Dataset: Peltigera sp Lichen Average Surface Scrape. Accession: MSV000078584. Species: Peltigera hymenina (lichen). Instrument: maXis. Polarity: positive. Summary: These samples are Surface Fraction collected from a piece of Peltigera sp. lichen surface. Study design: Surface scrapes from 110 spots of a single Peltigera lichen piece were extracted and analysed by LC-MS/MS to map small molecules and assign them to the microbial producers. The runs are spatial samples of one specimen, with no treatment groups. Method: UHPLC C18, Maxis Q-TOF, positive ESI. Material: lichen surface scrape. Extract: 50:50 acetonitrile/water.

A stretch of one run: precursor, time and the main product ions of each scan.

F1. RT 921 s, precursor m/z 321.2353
321.2393 100
305.2481 9
319.2108 9
233.0795 8
318.2074 7
300.7027 6
115.9939 6
277.2202 6
218.1456 6
175.1440 6
237.1844 6
269.0692 6
165.1650 6
218.9695 6
226.9548 6
229.0315 6
301.2103 6
187.9799 6
193.1206 6
281.1678 6
302.2336 6
141.1383 5

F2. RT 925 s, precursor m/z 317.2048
317.2082 100
315.1573 18
271.1099 3
171.0039 3
251.2446 3
159.9702 2
180.0079 2
80.9574 2
167.0013 2
271.0608 2
165.1929 2
165.0541 2
267.1688 2
313.9571 2
175.0779 2
203.1862 2
210.8348 2
315.2185 2
303.2236 2
158.9272 2
202.8148 2
134.8722 2

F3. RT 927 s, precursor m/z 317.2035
317.2071 100
315.1555 11
171.0018 3
285.6911 3
89.8798 3
304.1748 3
151.1388 3
303.2931 2
312.2949 2
226.8676 2
103.9529 2
141.9860 2
176.0221 2
201.8466 2
297.1820 2
141.0932 2
293.9518 2
300.2677 2
123.0453 2
257.1534 2
109.8815 2
184.8847 2

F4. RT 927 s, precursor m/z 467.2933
467.2979 100
465.3014 17
449.1315 16
233.2008 8
66.0879 8
165.1188 8
309.1968 8
425.2691 8
152.9328 8
161.1354 8
373.2305 8
251.0744 7
285.1968 7
329.2436 7
450.1421 7
395.2680 7
283.0898 7
109.0652 7
293.2935 7
427.2621 7
407.3247 7
277.1570 6

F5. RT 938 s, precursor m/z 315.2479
315.2519 100
297.2418 38
251.2368 23
279.2326 21
298.2408 16
137.1285 15
233.2202 14
171.1500 13
195.1690 12
129.0923 12
163.0385 12
280.2340 11
254.1113 11
206.1592 11
274.1929 11
123.1205 10
168.1403 10
191.1743 10
141.1217 10
158.9801 10
184.1953 10
153.1250 10

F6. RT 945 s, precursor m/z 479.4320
479.4376 100
461.4224 22
462.4313 9
423.3687 8
321.3226 5
477.3260 5
460.3992 5
381.2368 4
477.4218 4
437.2934 4
70.9390 4
457.2401 4
407.3654 4
284.1896 4
424.3697 4
439.3560 3
277.7474 3
137.0983 3
371.1728 3
137.0213 3
310.1428 3
226.9998 3

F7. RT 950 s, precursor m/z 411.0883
411.0934 100
131.0830 10
167.1043 9
219.2108 9
210.0957 9
197.1435 8
209.1275 8
212.9731 7
312.1683 7
408.3658 7
409.2723 7
151.0703 7
215.1338 7
251.0681 7
145.8396 7
312.2210 7
205.1971 7
307.2505 7
373.1882 7
107.0829 7
163.1452 7
349.2811 7

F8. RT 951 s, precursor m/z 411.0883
411.0924 100
391.2973 8
267.9113 6
389.7319 6
370.9770 6
271.0642 6
352.4266 5
203.1070 5
237.0157 5
288.2030 5
408.2841 5
121.0992 5
243.1682 5
184.0954 5
349.2726 5
136.1188 5
151.1071 5
362.2122 5
380.2268 5
333.0685 4
409.1707 4
106.9841 4

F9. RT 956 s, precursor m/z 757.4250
757.4309 100
595.3790 31
301.1360 22
596.3785 18
577.3692 12
417.1359 7
302.1445 7
203.0479 6
481.2865 6
389.2244 6
442.4851 6
138.0199 6
598.3699 6
523.1838 5
180.0825 5
711.1208 5
329.1683 5
390.7494 5
206.0644 5
538.2180 5
596.2442 5
255.0837 5

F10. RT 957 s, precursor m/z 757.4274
757.4329 100
595.3860 15
301.1385 13
596.3810 12
363.2876 8
597.3765 5
577.3652 5
417.1370 4
264.2071 3
298.2433 3
379.1642 3
578.3773 3
184.0706 3
231.0479 3
166.0640 3
224.0824 3
273.0982 3
483.3555 3
255.0993 2
364.2848 2
596.5422 2
303.1408 2

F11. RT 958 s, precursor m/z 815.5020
815.5086 100
757.4333 13
591.7828 12
533.2302 11
793.4331 11
329.1283 10
435.3060 10
411.2795 9
427.1925 9
444.2464 9
597.2959 9
399.1875 8
569.3637 8
780.4573 8
187.9911 8
474.7562 8
508.3233 8
517.9990 8
533.3543 8
813.8012 8
151.1414 8
186.0775 8

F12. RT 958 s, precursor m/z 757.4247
595.3793 100
301.1406 45
596.3885 26
363.2894 23
377.2793 22
612.9782 19
479.3209 19
373.0349 18
577.3661 18
302.2787 17
455.3794 16
590.5098 15
686.1116 15
185.0421 15
580.2820 15
482.4153 15
225.0936 14
303.1478 14
318.1577 14
375.1136 14
738.4952 14
165.0551 14
